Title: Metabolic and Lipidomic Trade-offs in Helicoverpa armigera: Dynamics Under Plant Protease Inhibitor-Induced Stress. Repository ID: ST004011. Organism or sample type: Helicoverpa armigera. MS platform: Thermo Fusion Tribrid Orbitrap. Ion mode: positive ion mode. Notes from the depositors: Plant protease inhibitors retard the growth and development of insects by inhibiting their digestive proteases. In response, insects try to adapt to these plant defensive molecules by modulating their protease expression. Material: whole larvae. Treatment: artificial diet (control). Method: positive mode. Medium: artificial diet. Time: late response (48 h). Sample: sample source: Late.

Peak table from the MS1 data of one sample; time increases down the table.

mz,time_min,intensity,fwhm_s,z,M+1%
512.318,0.86,1.2e5,7,-,-
448.289,0.86,1.2e5,17,-,-
574.248,0.86,1.2e5,9,-,-
466.172,0.86,1.2e5,9,-,-
362.251,0.86,1.1e5,13,-,-
399.212,0.86,1.1e5,15,-,-
340.246,0.86,1.1e5,7,-,-
550.250,0.86,1.1e5,9,-,-
320.183,0.86,1.1e5,9,-,-
334.235,0.86,1.0e5,11,-,-
480.304,0.86,1.0e5,7,-,-
297.165,0.86,9.6e4,9,-,-
450.303,0.86,8.7e4,7,-,-
260.207,0.86,8.3e4,13,-,-
546.251,0.86,8.2e4,9,-,-
452.309,0.86,8.1e4,7,-,-
426.282,0.86,7.4e4,15,-,-
401.156,0.86,6.9e4,7,-,-
411.282,0.86,6.2e4,7,-,-
355.209,0.86,5.7e4,13,-,-
239.162,0.86,5.4e4,11,-,-
303.214,0.86,5.0e4,13,-,-
474.303,0.86,5.0e4,7,-,-
330.261,0.89,1.0e6,11,1,19
481.264,0.89,4.4e5,13,1,29
550.310,0.89,4.1e5,11,1,23
592.297,0.89,3.9e5,9,1,39
297.144,0.89,3.3e5,11,-,-
737.396,0.89,3.1e5,9,1,40
399.282,0.89,2.4e5,11,-,-
465.290,0.89,2.3e5,13,-,-
267.193,0.89,2.0e5,20,-,-
269.079,0.89,1.7e5,9,-,-
510.339,0.89,1.6e5,9,-,-
504.269,0.89,1.6e5,7,-,-
576.323,0.89,1.4e5,9,-,-
355.185,0.89,1.3e5,11,-,-
265.178,0.89,1.2e5,18,-,-
257.188,0.89,1.2e5,15,-,-
255.194,0.89,1.1e5,13,-,-
